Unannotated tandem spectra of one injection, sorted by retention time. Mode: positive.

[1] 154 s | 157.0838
- 114.056 (30)
- 138.096 (33)
- 157.087 (100)

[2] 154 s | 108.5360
- 86.005 (98)
- 87.003 (100)
- 95.008 (95)
- 97.854 (31)

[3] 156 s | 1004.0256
- 80.945 (33)
- 140.079 (33)
- 479.716 (30)
- 483.892 (30)
- 486.760 (23)
- 576.636 (17)
- 594.672 (25)
- 629.435 (30)
- 634.818 (29)
- 697.060 (30)
- 790.953 (23)
- 843.947 (23)
- 885.195 (37)
- 902.001 (30)
- 912.053 (19)
- 922.010 (20)
- 942.209 (41)
- 944.004 (100)
- 945.008 (35)
- 945.617 (15)
- 947.672 (21)
- 948.254 (14)

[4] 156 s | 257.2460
- 89.057 (19)
- 123.118 (23)
- 175.122 (39)
- 177.156 (32)
- 223.095 (36)
- 228.950 (28)
- 229.088 (35)
- 231.831 (4)
- 239.145 (58)
- 240.233 (28)
- 241.965 (11)
- 246.023 (6)
- 248.086 (41)
- 257.244 (100)

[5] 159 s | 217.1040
- 87.044 (42)
- 162.007 (31)
- 184.132 (44)
- 194.944 (25)
- 194.969 (32)
- 197.998 (32)
- 200.921 (40)
- 213.764 (9)
- 217.104 (100)

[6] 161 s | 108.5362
- 87.003 (29)
- 88.512 (24)
- 97.515 (26)
- 98.513 (100)
- 98.578 (6)
- 100.386 (17)

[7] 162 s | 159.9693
- 112.957 (22)
- 131.119 (47)
- 138.985 (42)
- 141.958 (35)
- 159.968 (100)

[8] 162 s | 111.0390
- 79.020 (59)
- 87.003 (36)
- 87.016 (31)
- 88.023 (51)
- 90.948 (32)
- 94.071 (17)
- 96.011 (51)
- 97.024 (43)
- 98.016 (31)
- 99.012 (100)
- 100.033 (44)
- 108.017 (36)

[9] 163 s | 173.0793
- 88.028 (74)
- 101.056 (85)
- 130.088 (57)
- 137.967 (59)
- 149.936 (85)
- 150.011 (98)
- 155.111 (100)

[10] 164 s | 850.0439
- 226.906 (44)
- 236.950 (24)
- 245.073 (23)
- 257.938 (36)
- 432.929 (30)
- 451.941 (32)
- 453.943 (23)
- 469.965 (30)
- 492.828 (25)
- 496.776 (27)
- 534.771 (23)
- 541.412 (37)
- 605.727 (44)
- 618.698 (26)
- 628.991 (38)
- 655.983 (42)
- 675.981 (27)
- 722.102 (33)
- 807.989 (100)
- 808.159 (27)
- 809.008 (36)
- 850.040 (27)

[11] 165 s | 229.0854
- 100.956 (22)
- 105.031 (28)
- 151.038 (48)
- 152.039 (36)
- 153.950 (13)
- 162.012 (32)
- 169.980 (22)
- 178.896 (20)
- 184.116 (40)
- 187.000 (31)
- 195.831 (9)
- 214.142 (29)
- 229.083 (100)

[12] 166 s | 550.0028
- 115.958 (35)
- 151.978 (27)
- 200.972 (34)
- 223.894 (30)
- 258.958 (39)
- 276.878 (41)
- 307.906 (27)
- 313.207 (41)
- 326.895 (29)
- 341.658 (30)
- 365.861 (36)
- 372.266 (30)
- 470.987 (35)
- 481.254 (38)
- 504.136 (36)
- 518.994 (33)
- 525.999 (33)
- 526.993 (100)
- 527.505 (44)
- 531.500 (49)
- 539.000 (37)
- 541.513 (50)

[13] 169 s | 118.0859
- 100.284 (44)
- 118.085 (100)

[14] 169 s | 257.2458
- 89.057 (25)
- 135.117 (32)
- 136.085 (29)
- 205.176 (34)
- 213.052 (41)
- 221.228 (25)
- 239.147 (33)
- 257.246 (100)

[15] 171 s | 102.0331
- 79.017 (37)
- 84.957 (22)
- 88.023 (100)
- 91.030 (18)
- 97.027 (64)
- 100.032 (16)

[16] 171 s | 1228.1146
- 127.036 (11)
- 221.071 (12)
- 238.077 (40)
- 239.081 (13)
- 247.253 (12)
- 303.943 (16)
- 307.113 (100)
- 308.115 (26)
- 308.161 (18)
- 346.271 (10)
- 409.226 (10)
- 565.959 (11)
- 648.591 (11)
- 656.844 (10)
- 740.563 (14)
- 761.000 (13)
- 922.003 (78)
- 923.021 (21)
- 927.560 (11)
- 927.948 (13)
- 944.000 (10)
- 1179.302 (13)

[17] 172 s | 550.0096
- 97.951 (46)
- 113.964 (100)
- 115.083 (34)
- 115.959 (45)
- 231.012 (26)
- 251.946 (41)
- 295.186 (34)
- 301.211 (39)
- 314.852 (33)
- 331.208 (34)
- 356.852 (32)
- 378.904 (29)
- 388.785 (30)
- 431.491 (32)
- 509.987 (46)
- 519.006 (32)
- 526.982 (42)
- 530.536 (26)
- 531.512 (33)
- 531.998 (62)
- 543.328 (26)
- 547.381 (38)

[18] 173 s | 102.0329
- 79.016 (87)
- 87.979 (40)
- 88.022 (100)
- 88.048 (12)
- 88.080 (9)
- 88.110 (33)
- 93.947 (52)
- 93.984 (10)
- 97.042 (9)
- 100.034 (39)
- 102.036 (40)

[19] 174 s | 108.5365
- 81.935 (62)
- 86.008 (87)
- 87.007 (100)
- 98.022 (46)

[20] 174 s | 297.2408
- 123.114 (44)
- 184.032 (26)
- 196.995 (33)
- 219.172 (41)
- 230.951 (32)
- 232.064 (21)
- 239.239 (41)
- 247.094 (29)
- 255.235 (35)
- 257.252 (31)
- 261.057 (46)
- 279.225 (25)
- 297.244 (100)

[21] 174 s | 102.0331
- 79.016 (26)
- 84.961 (31)
- 88.023 (100)
- 91.026 (26)
- 97.029 (28)

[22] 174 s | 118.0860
- 94.021 (15)
- 118.086 (100)

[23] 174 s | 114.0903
- 96.961 (50)
- 114.093 (100)

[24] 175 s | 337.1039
- 151.094 (18)
- 213.165 (6)
- 219.873 (19)
- 234.932 (13)
- 239.248 (12)
- 276.991 (10)
- 301.062 (16)
- 301.891 (15)
- 316.173 (21)
- 317.975 (8)
- 318.702 (26)
- 320.934 (16)
- 335.127 (19)
- 335.185 (13)
- 337.106 (100)

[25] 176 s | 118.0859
- 107.746 (6)
- 118.087 (100)

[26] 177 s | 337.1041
- 133.082 (20)
- 140.991 (22)
- 151.097 (18)
- 193.103 (2)
- 252.931 (18)
- 263.114 (20)
- 278.913 (15)
- 312.869 (8)
- 320.278 (19)
- 330.926 (18)
- 335.011 (11)
- 335.185 (19)
- 335.331 (18)
- 337.101 (100)

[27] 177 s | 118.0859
- 116.972 (11)
- 118.086 (100)

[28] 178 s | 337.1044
- 172.078 (47)
- 188.100 (58)
- 199.099 (46)
- 201.042 (39)
- 207.057 (39)
- 216.914 (24)
- 243.042 (37)
- 259.752 (5)
- 313.207 (48)
- 334.930 (30)
- 337.106 (100)

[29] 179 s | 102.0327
- 79.011 (30)
- 88.024 (100)
- 97.028 (30)

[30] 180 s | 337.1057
- 89.059 (28)
- 125.032 (9)
- 159.003 (18)
- 251.009 (15)
- 279.059 (13)
- 291.118 (9)
- 296.924 (19)
- 313.200 (15)
- 319.280 (15)
- 331.237 (21)
- 337.104 (100)

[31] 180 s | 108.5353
- 87.003 (58)
- 97.515 (47)
- 98.512 (100)
- 105.535 (41)

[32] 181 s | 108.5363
- 89.504 (26)
- 90.948 (26)
- 97.513 (29)
- 98.016 (41)
- 98.469 (39)
- 98.512 (100)
- 100.908 (12)
- 101.817 (15)
- 103.428 (23)
- 108.538 (29)

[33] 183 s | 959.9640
- 294.125 (12)
- 295.220 (9)
- 323.136 (12)
- 401.263 (10)
- 426.969 (9)
- 459.197 (10)
- 466.777 (12)
- 536.713 (11)
- 547.046 (11)
- 621.014 (13)
- 622.363 (11)
- 678.961 (11)
- 690.703 (11)
- 699.981 (9)
- 719.252 (11)
- 759.422 (9)
- 824.945 (9)
- 860.108 (12)
- 909.120 (9)
- 946.351 (11)
- 957.998 (10)
- 959.964 (100)

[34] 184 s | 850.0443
- 107.969 (54)
- 125.034 (57)
- 247.923 (38)
- 281.055 (46)
- 319.931 (35)
- 321.209 (48)
- 359.946 (60)
- 365.090 (42)
- 372.807 (38)
- 399.898 (31)
- 403.915 (32)
- 445.184 (32)
- 501.974 (34)
- 502.932 (35)
- 533.917 (46)
- 753.533 (32)
- 762.899 (50)
- 776.932 (39)
- 781.588 (33)
- 807.988 (100)
- 808.989 (31)
- 850.041 (54)

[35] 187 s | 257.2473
- 97.099 (29)
- 103.073 (55)
- 135.085 (48)
- 188.168 (42)
- 203.077 (57)
- 211.159 (14)
- 216.019 (14)
- 218.190 (11)
- 239.150 (100)
- 257.246 (34)

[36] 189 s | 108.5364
- 94.044 (58)
- 98.511 (100)
- 98.631 (23)
- 98.897 (17)
- 99.745 (36)

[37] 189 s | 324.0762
- 99.113 (35)
- 121.026 (99)
- 122.033 (28)
- 123.054 (34)
- 139.074 (25)
- 153.058 (36)
- 158.975 (39)
- 176.981 (32)
- 192.979 (27)
- 194.997 (30)
- 199.040 (28)
- 203.993 (24)
- 209.006 (35)
- 240.831 (36)
- 245.028 (25)
- 257.057 (100)
- 266.065 (75)
- 269.029 (25)
- 277.097 (43)
- 285.032 (22)
- 285.314 (27)
- 294.227 (26)

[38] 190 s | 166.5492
- 97.992 (39)
- 115.047 (27)
- 121.028 (100)
- 122.032 (34)
- 127.976 (39)
- 130.017 (39)
- 139.015 (36)
- 145.987 (30)
- 151.091 (44)
- 155.044 (55)
- 162.007 (43)
- 164.043 (35)

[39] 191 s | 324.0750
- 93.032 (14)
- 121.028 (72)
- 122.031 (10)
- 152.945 (15)
- 170.958 (13)
- 176.983 (27)
- 190.998 (31)
- 194.107 (13)
- 194.991 (8)
- 199.051 (18)
- 204.894 (16)
- 209.007 (14)
- 227.028 (9)
- 257.013 (15)
- 257.056 (100)
- 257.198 (20)
- 259.043 (13)
- 266.064 (30)
- 269.084 (16)
- 285.267 (13)
- 290.885 (10)
- 295.111 (10)

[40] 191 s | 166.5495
- 98.024 (20)
- 116.972 (17)
- 121.029 (100)
- 122.036 (24)
- 122.088 (5)
- 124.086 (21)
- 127.976 (15)
- 134.010 (18)
- 145.994 (39)
- 149.080 (21)
- 149.972 (18)
- 150.038 (19)
- 151.019 (10)
- 155.039 (51)

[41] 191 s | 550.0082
- 133.971 (38)
- 137.058 (40)
- 151.980 (46)
- 167.025 (31)
- 177.119 (51)
- 238.950 (35)
- 248.928 (41)
- 277.957 (31)
- 288.918 (33)
- 293.055 (33)
- 420.144 (46)
- 446.997 (44)
- 470.853 (35)
- 471.254 (32)
- 526.505 (31)
- 527.003 (100)
- 527.503 (41)
- 531.503 (36)
- 538.003 (42)
- 541.014 (31)
- 545.954 (34)
- 548.340 (33)

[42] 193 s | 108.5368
- 87.003 (81)
- 89.008 (19)
- 89.965 (100)

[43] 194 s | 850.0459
- 179.000 (38)
- 207.142 (35)
- 213.973 (36)
- 229.943 (45)
- 297.928 (44)
- 317.950 (43)
- 319.902 (50)
- 375.144 (44)
- 382.912 (29)
- 420.906 (38)
- 468.759 (35)
- 478.741 (34)
- 498.652 (29)
- 657.140 (29)
- 676.981 (35)
- 681.839 (43)
- 693.982 (32)
- 705.277 (34)
- 808.005 (71)
- 808.991 (52)
- 847.451 (32)
- 850.048 (100)

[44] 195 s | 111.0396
- 87.000 (46)
- 88.024 (78)
- 96.005 (36)
- 97.027 (32)
- 98.901 (17)
- 99.012 (73)
- 99.135 (9)
- 100.032 (100)

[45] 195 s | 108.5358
- 97.513 (34)
- 98.014 (31)
- 98.513 (100)
- 98.581 (5)
- 98.820 (9)
- 99.492 (14)

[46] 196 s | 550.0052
- 115.962 (44)
- 134.976 (52)
- 157.091 (58)
- 185.952 (63)
- 234.975 (37)
- 285.022 (36)
- 301.207 (36)
- 311.001 (50)
- 321.929 (38)
- 339.941 (36)
- 343.207 (40)
- 344.003 (41)
- 410.168 (41)
- 442.499 (52)
- 519.006 (53)
- 526.984 (100)
- 527.482 (94)
- 528.514 (38)
- 531.498 (38)
- 531.585 (44)
- 535.351 (46)
- 538.506 (43)

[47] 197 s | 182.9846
- 97.971 (51)
- 109.106 (46)
- 111.970 (31)
- 121.065 (61)
- 132.970 (63)
- 139.039 (52)
- 141.956 (44)
- 142.950 (30)
- 149.044 (28)
- 149.063 (50)
- 152.083 (43)
- 158.975 (60)
- 159.924 (40)
- 159.971 (100)
- 160.979 (21)
- 164.030 (52)
- 165.091 (45)
- 168.098 (49)
- 180.020 (58)

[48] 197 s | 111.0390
- 79.016 (34)
- 87.005 (35)
- 87.955 (15)
- 88.022 (100)
- 91.032 (34)
- 91.129 (10)
- 96.012 (33)
- 97.029 (29)
- 100.032 (58)
- 102.040 (32)
- 106.036 (32)
- 108.961 (36)

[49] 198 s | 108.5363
- 96.009 (7)
- 98.512 (100)
- 98.544 (6)

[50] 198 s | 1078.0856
- 154.098 (34)
- 157.084 (100)
- 182.087 (18)
- 254.166 (17)
- 303.118 (26)
- 337.110 (21)
- 343.052 (19)
- 381.187 (18)
- 418.788 (14)
- 554.212 (21)
- 691.189 (18)
- 713.930 (17)
- 733.412 (17)
- 741.732 (14)
- 765.889 (15)
- 794.927 (15)
- 812.975 (19)
- 893.953 (15)
- 943.992 (37)
- 971.863 (19)
- 1019.173 (15)
- 1055.217 (19)

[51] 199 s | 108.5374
- 87.001 (100)
- 87.113 (19)
- 87.895 (30)
- 90.941 (82)

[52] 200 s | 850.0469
- 243.923 (19)
- 319.931 (26)
- 345.128 (34)
- 350.750 (22)
- 359.953 (19)
- 429.956 (27)
- 461.816 (17)
- 570.190 (17)
- 596.263 (18)
- 624.060 (17)
- 642.514 (30)
- 651.911 (22)
- 675.996 (20)
- 676.987 (18)
- 787.116 (17)
- 807.102 (21)
- 808.003 (69)
- 808.113 (21)
- 809.014 (38)
- 847.485 (33)
- 848.458 (15)
- 850.049 (100)

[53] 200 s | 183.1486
- 89.942 (13)
- 95.082 (13)
- 97.970 (15)
- 97.994 (18)
- 100.942 (13)
- 101.955 (14)
- 125.094 (12)
- 125.989 (17)
- 131.983 (14)
- 139.046 (17)
- 140.063 (24)
- 141.959 (15)
- 143.998 (20)
- 145.951 (15)
- 150.067 (13)
- 156.138 (98)
- 157.142 (14)
- 159.967 (100)
- 160.077 (23)
- 162.011 (17)
- 178.999 (12)
- 183.151 (65)

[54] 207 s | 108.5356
- 87.006 (67)
- 90.944 (100)

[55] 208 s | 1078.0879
- 140.074 (15)
- 154.095 (13)
- 156.061 (11)
- 156.857 (14)
- 157.083 (100)
- 157.113 (9)
- 158.086 (12)
- 159.066 (17)
- 327.233 (12)
- 475.979 (10)
- 512.712 (9)
- 657.945 (11)
- 684.682 (9)
- 691.299 (9)
- 719.252 (18)
- 736.727 (13)
- 850.498 (9)
- 855.439 (12)
- 860.860 (9)
- 895.041 (15)
- 944.047 (16)
- 944.138 (9)

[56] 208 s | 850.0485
- 175.983 (24)
- 280.845 (29)
- 288.007 (35)
- 315.036 (22)
- 325.122 (26)
- 411.945 (24)
- 482.000 (24)
- 495.006 (32)
- 566.996 (18)
- 580.600 (34)
- 596.530 (21)
- 641.115 (25)
- 647.842 (23)
- 655.989 (20)
- 726.580 (30)
- 742.973 (25)
- 745.391 (20)
- 775.387 (33)
- 789.997 (20)
- 807.996 (100)
- 809.005 (20)
- 850.040 (18)

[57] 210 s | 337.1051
- 109.102 (38)
- 117.095 (25)
- 169.154 (27)
- 171.036 (29)
- 172.958 (17)
- 192.041 (28)
- 212.191 (10)
- 212.217 (17)
- 234.929 (21)
- 239.863 (16)
- 250.119 (22)
- 275.260 (26)
- 295.189 (18)
- 306.680 (20)
- 312.149 (18)
- 313.950 (33)
- 327.406 (15)
- 331.219 (27)
- 335.229 (19)
- 337.105 (100)

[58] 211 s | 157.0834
- 156.083 (48)
- 156.103 (50)
- 157.048 (50)
- 157.082 (100)

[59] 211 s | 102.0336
- 79.018 (100)
- 79.074 (16)
- 88.023 (62)
- 88.065 (9)
- 91.022 (26)
- 91.074 (20)
- 97.031 (38)
- 102.032 (31)

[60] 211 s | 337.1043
- 134.091 (28)
- 196.984 (18)
- 207.022 (16)
- 214.218 (24)
- 241.013 (20)
- 253.013 (17)
- 255.098 (20)
- 269.058 (26)
- 276.898 (16)
- 277.146 (15)
- 279.155 (19)
- 293.059 (29)
- 297.918 (19)
- 301.138 (17)
- 303.150 (14)
- 307.209 (18)
- 319.291 (20)
- 322.239 (12)
- 326.658 (20)
- 331.208 (19)
- 335.160 (20)
- 337.106 (100)

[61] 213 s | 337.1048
- 89.066 (39)
- 115.073 (16)
- 151.097 (24)
- 155.952 (23)
- 188.105 (26)
- 195.128 (20)
- 201.863 (22)
- 202.899 (3)
- 216.918 (29)
- 230.843 (24)
- 234.938 (19)
- 248.004 (19)
- 276.161 (21)
- 285.210 (21)
- 291.129 (21)
- 296.910 (17)
- 314.147 (24)
- 319.192 (23)
- 319.272 (20)
- 332.215 (36)
- 334.960 (20)
- 337.109 (100)

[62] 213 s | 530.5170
- 89.057 (42)
- 102.070 (44)
- 124.078 (100)
- 133.086 (42)
- 191.059 (38)
- 248.036 (27)
- 281.109 (42)
- 285.039 (32)
- 311.247 (41)
- 326.220 (35)
- 330.185 (34)
- 384.883 (26)
- 397.235 (26)
- 416.047 (49)
- 497.304 (25)
- 498.475 (43)
- 503.173 (11)
- 515.281 (26)
- 519.015 (39)
- 524.828 (38)
- 525.840 (33)
- 528.775 (22)

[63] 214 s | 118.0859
- 118.035 (31)
- 118.086 (100)

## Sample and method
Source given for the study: Homo sapiens
Instrument: maXis
Method: UPLC-Q-TOF maXis positive mode
Material: personal beauty product
Data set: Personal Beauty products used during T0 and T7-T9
